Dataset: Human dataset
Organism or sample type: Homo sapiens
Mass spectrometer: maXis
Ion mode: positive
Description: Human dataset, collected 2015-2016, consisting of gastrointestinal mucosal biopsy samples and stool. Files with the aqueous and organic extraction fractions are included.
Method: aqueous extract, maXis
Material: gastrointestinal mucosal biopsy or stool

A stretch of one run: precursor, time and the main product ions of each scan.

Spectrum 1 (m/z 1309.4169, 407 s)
<mz>1234.497 1233.275 869.450 685.623 684.873 599.236 478.880 470.282 419.218 324.128 249.156 232.113 226.119 219.114 212.139 201.121 201.093 189.119 186.088 183.147 171.111 170.064 169.097 159.092 136.075 129.101 120.082 110.070</mz>
<RelativeIntensity>23 23 23 22 30 25 23 25 24 25 37 31 23 45 36 25 25 24 25 45 26 32 34 48 40 100 26 29</RelativeIntensity>

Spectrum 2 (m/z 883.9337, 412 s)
<mz>716.438 695.403 316.120 314.147 284.123 272.127 259.105 256.166 249.122 242.147 237.133 233.054 225.120 217.100 216.099 207.111 199.178 199.104 186.121 185.131 159.091 143.120 136.074 130.065 129.102 129.063 120.080 110.070</mz>
<RelativeIntensity>27 19 18 19 26 19 19 19 32 26 35 19 25 19 19 30 22 26 23 18 24 20 41 18 69 21 100 22</RelativeIntensity>

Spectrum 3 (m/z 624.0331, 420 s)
<mz>624.033 622.029 558.015 540.005 477.988 475.993 455.986 415.971 413.976 393.969 331.953</mz>
<RelativeIntensity>2 100 5 16 6 3 2 3 3 3 3</RelativeIntensity>

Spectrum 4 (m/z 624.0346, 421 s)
<mz>624.033 622.029 558.015 540.005 477.988 475.993 455.988 393.969</mz>
<RelativeIntensity>3 100 4 14 5 2 3 3</RelativeIntensity>

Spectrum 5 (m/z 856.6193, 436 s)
<mz>784.370 758.377 754.426 687.341 374.195 356.157 353.262 285.159 274.106 262.111 244.129 230.146 219.117 211.106 209.105 197.131 193.096 187.107 186.124 173.129 159.089 145.091 145.052 136.072 129.102 120.081 110.070 101.068</mz>
<RelativeIntensity>24 24 24 30 23 28 23 25 26 28 23 25 31 26 30 29 33 22 26 23 100 27 26 69 45 79 24 24</RelativeIntensity>

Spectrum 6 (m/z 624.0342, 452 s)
<mz>624.032 622.029 558.015 541.007 540.004 477.989 475.993 455.985 415.970 413.976 393.970 331.953</mz>
<RelativeIntensity>3 100 5 2 15 6 4 3 2 3 3 2</RelativeIntensity>

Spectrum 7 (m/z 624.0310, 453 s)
<mz>624.031 622.029 558.017 540.005 477.989 475.991 455.987 413.977 393.970</mz>
<RelativeIntensity>2 100 5 13 5 4 2 3 3</RelativeIntensity>

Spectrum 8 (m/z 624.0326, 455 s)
<mz>624.033 622.029 558.017 540.006 477.988 475.993 455.986 393.970</mz>
<RelativeIntensity>2 100 4 12 7 3 3 3</RelativeIntensity>

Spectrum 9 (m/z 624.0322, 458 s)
<mz>624.032 622.029 558.015 540.006 477.989 475.992 455.987 415.971 413.977 393.971 331.955</mz>
<RelativeIntensity>2 100 6 17 7 4 4 2 4 4 2</RelativeIntensity>

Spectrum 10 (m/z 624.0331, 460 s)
<mz>624.031 622.029 558.016 540.005 477.989 475.994 455.985 415.972 393.971</mz>
<RelativeIntensity>2 100 5 16 6 3 4 3 3</RelativeIntensity>

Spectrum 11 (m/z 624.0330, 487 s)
<mz>624.031 622.029 558.014 540.006 477.989 475.993 455.988 413.977 393.969</mz>
<RelativeIntensity>3 100 4 12 6 3 2 2 3</RelativeIntensity>

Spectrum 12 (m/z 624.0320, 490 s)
<mz>624.036 622.029 558.018 541.006 540.006 477.989 475.993 455.985 415.972 413.975 393.972 331.953</mz>
<RelativeIntensity>2 100 5 3 15 6 4 3 2 3 4 3</RelativeIntensity>
